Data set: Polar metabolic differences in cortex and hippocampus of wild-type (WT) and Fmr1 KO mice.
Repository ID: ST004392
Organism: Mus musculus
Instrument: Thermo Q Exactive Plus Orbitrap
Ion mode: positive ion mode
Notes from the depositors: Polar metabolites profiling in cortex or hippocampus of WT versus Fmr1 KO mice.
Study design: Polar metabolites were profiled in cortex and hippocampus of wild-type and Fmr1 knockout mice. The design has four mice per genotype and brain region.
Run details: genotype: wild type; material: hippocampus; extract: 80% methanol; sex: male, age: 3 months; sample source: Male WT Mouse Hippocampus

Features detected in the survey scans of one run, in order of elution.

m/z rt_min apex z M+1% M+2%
121.040 6.14 9.9e4 - - -
205.082 6.14 9.4e4 - - -
110.060 6.14 9.3e4 - - -
303.141 6.14 8.3e4 - - -
100.051 6.14 5.8e4 - - -
222.112 6.14 5.6e4 - - -
114.092 6.17 6.7e5 1 10 -
778.094 6.17 4.5e5 - - -
889.035 6.17 2.3e5 - - -
95.024 6.19 2.7e5 - - -
112.055 6.19 2.0e5 - - -
106.050 6.19 1.7e5 - - -
245.090 6.19 8.3e4 - - -
171.100 6.19 8.3e4 - - -
112.056 6.19 7.5e4 - - -
830.099 6.21 5.2e5 - - -
829.966 6.21 4.5e5 - - -
150.077 6.21 3.7e5 - - -
222.097 6.21 3.6e5 - - -
829.899 6.21 3.4e5 - - -
509.160 6.21 2.9e5 1 25 -
205.118 6.21 2.7e5 - - -
889.177 6.21 2.0e5 - - -
134.081 6.21 2.0e5 - - -
691.862 6.21 1.6e5 - - -
267.155 6.21 1.0e5 - - -
732.852 6.21 9.3e4 - - -
231.000 6.21 8.9e4 - - -
261.181 6.21 8.1e4 - - -
120.081 6.21 7.0e4 - - -
282.048 6.24 6.2e5 1 12 -
830.033 6.24 5.7e5 - - -
185.165 6.24 5.5e5 - - -
778.344 6.24 4.2e5 - - -
732.501 6.24 2.8e5 - - -
889.105 6.24 2.5e5 - - -
889.464 6.24 2.4e5 - - -
455.180 6.24 2.1e5 - - -
732.677 6.24 2.1e5 - - -
732.264 6.24 2.0e5 - - -
137.107 6.24 1.1e5 - - -
957.420 6.24 9.9e4 - - -
104.107 6.26 7.1e5 - - -
194.085 6.26 3.7e5 - - -
778.031 6.26 3.4e5 2 57 -
279.093 6.26 3.2e5 - - -
103.956 6.26 2.8e5 - - -
168.069 6.26 2.5e5 - - -
732.323 6.26 2.4e5 - - -
183.185 6.26 2.4e5 - - -
96.045 6.26 1.5e5 - - -
243.185 6.26 1.3e5 - - -
129.139 6.26 1.1e5 - - -
204.142 6.26 7.8e4 - - -
187.037 6.29 7.0e5 - - -
778.282 6.29 6.9e5 - - -
830.166 6.29 4.9e5 - - -
830.232 6.29 3.7e5 - - -
113.048 6.29 3.1e5 - - -
830.566 6.29 8.7e4 - - -
715.618 6.29 7.8e4 - - -
120.066 6.29 6.0e4 - - -
265.014 6.29 5.6e4 - - -
141.091 6.29 5.3e4 - - -
244.106 6.29 4.9e4 - - -
889.249 6.31 3.2e5 - - -
830.300 6.31 2.7e5 - - -
732.382 6.31 2.7e5 - - -
732.619 6.31 2.1e5 - - -
284.197 6.31 1.9e5 - - -
957.575 6.31 1.6e5 - - -
957.651 6.31 1.2e5 - - -
957.728 6.31 1.0e5 - - -
232.094 6.31 9.2e4 - - -
348.068 6.31 8.8e4 - - -
316.102 6.31 8.4e4 - - -
212.105 6.31 8.0e4 - - -
186.168 6.31 6.4e4 - - -
159.149 6.31 5.0e4 - - -
194.117 6.34 5.6e5 - - -
778.218 6.34 5.5e5 - - -
778.156 6.34 5.1e5 - - -
188.128 6.34 3.6e5 - - -
209.018 6.34 3.0e5 - - -
829.698 6.34 1.7e5 - - -
352.123 6.34 1.1e5 - - -
261.144 6.34 1.1e5 - - -
691.916 6.34 1.1e5 - - -
191.102 6.34 1.0e5 - - -
292.102 6.34 6.9e4 - - -
316.284 6.34 6.0e4 - - -
111.056 6.36 5.1e5 - - -
170.970 6.36 2.3e5 - - -
160.060 6.36 2.3e5 - - -
732.442 6.36 2.3e5 - - -
778.594 6.36 1.3e5 - - -
732.735 6.36 1.2e5 - - -
188.092 6.36 8.3e4 - - -
334.113 6.36 7.4e4 - - -
182.048 6.36 6.4e4 - - -
193.122 6.36 6.2e4 - - -
313.176 6.36 5.7e4 - - -
778.407 6.38 3.5e5 - - -
74.024 6.38 2.9e5 - - -
187.108 6.38 2.8e5 - - -
691.807 6.38 1.3e5 - - -
196.097 6.38 9.5e4 - - -
76.076 6.38 5.6e4 - - -
957.805 6.41 1.1e5 - - -
843.794 6.41 1.0e5 - - -
126.055 6.43 3.2e5 - - -
288.203 6.43 2.5e5 - - -
829.833 6.43 2.1e5 - - -
262.069 6.43 7.1e4 - - -
161.096 6.43 6.8e4 - - -
241.180 6.43 5.1e4 - - -
186.076 6.46 6.5e5 1 13 -
129.102 6.46 5.8e5 - - -
267.058 6.46 4.6e5 - - -
246.094 6.46 3.6e5 - - -
217.068 6.46 2.5e5 - - -
176.128 6.46 2.0e5 - - -
168.065 6.46 1.9e5 - - -
194.048 6.46 1.8e5 - - -
214.099 6.46 1.3e5 - - -
227.114 6.46 1.0e5 - - -
83.050 6.46 7.1e4 - - -
220.118 6.46 6.3e4 - - -
115.095 6.46 5.4e4 - - -
72.045 6.46 5.2e4 - - -
217.154 6.48 3.5e5 - - -
212.086 6.48 1.0e5 - - -
245.076 6.48 5.3e4 - - -
260.053 6.50 2.5e5 - - -
118.082 6.50 1.5e5 - - -
260.197 6.50 1.3e5 - - -
257.124 6.50 7.3e4 - - -
112.100 6.50 7.0e4 - - -
339.264 6.50 6.1e4 - - -
160.108 6.53 3.2e5 - - -
257.074 6.53 3.0e5 - - -
786.164 6.53 2.4e5 1 43 -
197.053 6.53 1.2e5 - - -
270.145 6.53 9.2e4 - - -
120.091 6.53 8.5e4 - - -
88.040 6.53 6.9e4 - - -
98.060 6.53 5.4e4 - - -
203.052 6.53 5.2e4 - - -
212.091 6.55 2.8e5 - - -
162.050 6.55 1.5e5 - - -
212.106 6.55 1.1e5 - - -
133.061 6.55 6.3e4 - - -
175.071 6.58 4.1e5 - - -
310.176 6.58 2.1e5 - - -
273.048 6.58 1.4e5 - - -
118.083 6.58 1.4e5 - - -
217.118 6.58 1.3e5 - - -
457.111 6.58 1.3e5 - - -
212.087 6.58 1.1e5 - - -
155.081 6.58 7.2e4 - - -
192.123 6.58 6.8e4 - - -
83.086 6.58 6.4e4 - - -
172.097 6.58 6.2e4 - - -
216.123 6.58 5.2e4 - - -
302.207 6.58 5.0e4 - - -
439.101 6.58 5.0e4 - - -
127.050 6.60 2.0e5 - - -
280.150 6.60 6.9e4 - - -
146.980 6.63 3.9e5 - - -
158.045 6.63 3.6e5 - - -
114.111 6.63 2.3e5 - - -
766.660 6.63 1.4e5 - - -
175.023 6.63 8.7e4 - - -
188.054 6.63 8.5e4 - - -
222.108 6.63 6.8e4 - - -
365.206 6.63 6.2e4 - - -
175.131 6.63 5.2e4 - - -
124.087 6.65 4.2e5 - - -
240.109 6.65 1.2e5 - - -
155.010 6.65 1.2e5 - - -
825.633 6.65 1.1e5 - - -
825.482 6.65 1.0e5 - - -
153.041 6.65 9.5e4 - - -
91.030 6.65 7.6e4 - - -
166.086 6.67 3.3e5 - - -
215.139 6.67 2.9e5 - - -
766.590 6.67 1.6e5 - - -
855.348 6.70 1.2e5 - - -
517.168 6.70 7.2e4 - - -
894.098 6.70 7.2e4 - - -
140.011 6.70 7.0e4 - - -
79.022 6.70 5.0e4 - - -
189.073 6.72 7.3e5 - - -
746.467 6.72 2.4e5 - - -
889.176 6.72 1.8e5 - - -
889.393 6.72 1.7e5 - - -
194.102 6.72 1.4e5 - - -
328.062 6.72 1.3e5 - - -
178.035 6.72 7.1e4 - - -
128.107 6.72 7.0e4 - - -
149.060 6.72 6.2e4 - - -
279.093 6.75 7.0e5 - - -
115.123 6.75 5.1e5 - - -
183.185 6.75 4.4e5 - - -
90.092 6.75 3.6e5 - - -
115.087 6.75 2.2e5 - - -
143.118 6.75 2.2e5 - - -
168.069 6.75 2.2e5 - - -
156.042 6.75 2.1e5 - - -
766.517 6.75 1.9e5 - - -
126.091 6.75 9.5e4 - - -
125.107 6.75 9.4e4 - - -
167.076 6.75 9.1e4 - - -
89.071 6.75 8.7e4 - - -
385.219 6.75 6.2e4 - - -
117.068 6.77 2.9e5 - - -
116.057 6.77 1.5e5 - - -
109.076 6.77 1.3e5 - - -
120.102 6.77 1.1e5 - - -
327.158 6.77 1.0e5 - - -
941.382 6.77 9.9e4 - - -
220.071 6.77 9.3e4 - - -
189.123 6.79 6.3e5 - - -
778.344 6.79 2.8e5 - - -
135.030 6.79 2.1e5 - - -
940.681 6.79 2.0e5 2 82 -
941.283 6.79 1.9e5 - - -
153.054 6.79 1.5e5 - - -
855.712 6.79 1.3e5 - - -
271.143 6.79 1.2e5 - - -
132.089 6.79 1.0e5 - - -
589.172 6.82 3.6e5 1 30 -
116.084 6.82 2.3e5 - - -
116.062 6.82 2.1e5 - - -
116.078 6.82 1.7e5 - - -
116.059 6.82 1.6e5 - - -
889.249 6.82 1.4e5 - - -
139.015 6.82 1.4e5 - - -
174.039 6.82 1.1e5 - - -
343.147 6.82 8.6e4 - - -
256.263 6.82 7.1e4 - - -
778.279 6.84 2.9e5 - - -
777.905 6.84 1.4e5 - - -
160.034 6.84 1.2e5 - - -
142.123 6.84 8.3e4 - - -
157.097 6.84 7.4e4 - - -
119.086 6.87 6.0e5 - - -
940.982 6.87 3.5e5 - - -
171.096 6.87 3.1e5 - - -
941.082 6.87 2.4e5 - - -
211.105 6.87 1.0e5 - - -
940.882 6.89 2.1e5 - - -
242.150 6.89 1.8e5 - - -
324.052 6.89 1.8e5 - - -
825.479 6.89 1.5e5 - - -
746.549 6.89 1.5e5 - - -
457.190 6.89 9.5e4 - - -
190.127 6.89 7.0e4 - - -
247.165 6.91 4.2e5 - - -
323.058 6.91 2.6e5 - - -
369.212 6.91 1.6e5 - - -
804.776 6.91 1.6e5 - - -
290.159 6.91 1.5e5 - - -
163.053 6.91 1.4e5 - - -
746.633 6.91 1.4e5 - - -
814.325 6.91 1.2e5 - - -
158.092 6.91 1.2e5 - - -
855.803 6.91 1.1e5 - - -
392.152 6.91 9.4e4 - - -
98.060 6.91 8.9e4 - - -
126.103 6.91 7.0e4 - - -
242.019 6.91 6.7e4 - - -
778.093 6.94 1.5e5 - - -
374.239 6.94 1.3e5 - - -
286.958 6.94 1.0e5 - - -
273.108 6.94 9.6e4 - - -
252.048 6.94 9.4e4 - - -
119.086 6.96 5.4e5 - - -
689.047 6.96 3.9e5 - - -
746.216 6.96 2.0e5 - - -
95.050 6.99 5.0e5 - - -
121.065 6.99 1.8e5 - - -
204.063 6.99 1.6e5 - - -
219.134 6.99 1.3e5 - - -
250.051 7.01 7.1e5 1 10 -
226.045 7.01 4.4e5 - - -
243.095 7.01 1.4e5 - - -
118.123 7.01 1.1e5 - - -
133.061 7.01 1.1e5 - - -
235.129 7.01 1.1e5 - - -
115.050 7.01 1.0e5 - - -
89.060 7.01 9.0e4 - - -
103.055 7.01 8.8e4 - - -
235.080 7.01 8.2e4 - - -
855.346 7.03 1.8e5 - - -
128.071 7.03 1.6e5 - - -
140.010 7.03 9.4e4 - - -
162.102 7.06 4.9e5 - - -
118.065 7.06 3.0e5 - - -
810.131 7.06 1.5e5 - - -
124.047 7.06 1.4e5 - - -
134.081 7.08 5.4e5 - - -
104.107 7.08 4.1e5 - - -
156.158 7.08 1.4e5 - - -
90.055 7.08 1.1e5 - - -
94.066 7.08 1.1e5 - - -
137.060 7.08 1.1e5 - - -
119.086 7.11 6.3e5 - - -
144.065 7.11 5.7e5 - - -
175.058 7.11 5.3e5 - - -
146.980 7.11 2.8e5 - - -
109.101 7.11 9.3e4 - - -
279.101 7.11 9.2e4 - - -
159.149 7.11 8.6e4 - - -
162.091 7.13 6.4e5 - - -
100.076 7.13 5.3e5 - - -
201.123 7.13 1.5e5 - - -
219.097 7.13 1.2e5 - - -
277.199 7.13 8.7e4 - - -
146.111 7.15 3.9e5 - - -
153.041 7.15 1.6e5 - - -
596.216 7.15 1.6e5 - - -
115.087 7.15 1.6e5 - - -
829.897 7.18 1.9e5 - - -
233.063 7.18 1.8e5 - - -
947.580 7.18 1.7e5 - - -
830.029 7.18 1.6e5 - - -
407.110 7.18 1.2e5 - - -
142.086 7.18 1.0e5 - - -
124.040 7.18 6.2e4 - - -
103.039 7.20 6.5e5 - - -
217.154 7.20 1.9e5 - - -
158.083 7.20 1.9e5 - - -
98.097 7.20 1.8e5 - - -
274.187 7.20 1.5e5 - - -
144.927 7.20 9.8e4 - - -
146.099 7.20 9.4e4 - - -
97.992 7.20 9.4e4 - - -
146.123 7.23 4.3e5 - - -
246.144 7.23 2.6e5 - - -
171.138 7.23 1.2e5 - - -
91.029 7.23 1.2e5 - - -
213.094 7.23 1.0e5 - - -
144.102 7.25 4.3e5 - - -
85.029 7.25 1.6e5 - - -
131.118 7.25 1.2e5 - - -
276.066 7.25 1.1e5 - - -
197.090 7.27 3.8e5 - - -
689.279 7.27 3.2e5 - - -
746.299 7.27 2.8e5 - - -
829.831 7.27 2.6e5 - - -
825.479 7.27 2.4e5 - - -
128.954 7.27 1.6e5 - - -
213.063 7.27 8.5e4 - - -
162.134 7.30 5.6e5 - - -
829.967 7.30 3.8e5 - - -
778.219 7.30 3.6e5 - - -
162.127 7.30 3.5e5 - - -
889.175 7.30 3.3e5 - - -
162.181 7.30 2.9e5 - - -
691.915 7.30 2.7e5 - - -
957.421 7.30 2.2e5 - - -
162.084 7.30 2.1e5 - - -
188.035 7.30 1.8e5 - - -
357.213 7.30 1.2e5 - - -
947.741 7.30 1.1e5 - - -
125.071 7.30 1.0e5 - - -
100.112 7.32 6.6e5 - - -
778.280 7.32 3.6e5 - - -
778.156 7.32 3.6e5 - - -
732.677 7.32 3.2e5 - - -
147.115 7.32 2.7e5 - - -
639.830 7.32 1.6e5 - - -
947.692 7.32 1.5e5 - - -
940.980 7.32 1.2e5 - - -
132.089 7.32 9.6e4 - - -
146.136 7.32 7.9e4 - - -
830.166 7.35 4.2e5 - - -
203.139 7.35 3.2e5 - - -
830.232 7.35 3.2e5 - - -
947.918 7.35 2.9e5 - - -
244.129 7.35 2.8e5 - - -
149.027 7.35 2.7e5 - - -
732.500 7.35 1.9e5 - - -
889.389 7.35 1.8e5 - - -
853.023 7.35 1.6e5 - - -
894.021 7.35 1.6e5 - - -
825.248 7.35 1.5e5 - - -
243.108 7.35 1.4e5 - - -
222.097 7.35 1.2e5 - - -
178.035 7.35 1.0e5 - - -
204.123 7.35 8.6e4 - - -
112.076 7.37 3.7e5 - - -
889.534 7.37 2.6e5 - - -
129.066 7.37 1.8e5 - - -
307.095 7.37 1.6e5 - - -
330.073 7.37 1.1e5 - - -
157.097 7.37 8.3e4 - - -
87.092 7.39 3.0e5 - - -
279.118 7.39 2.5e5 - - -
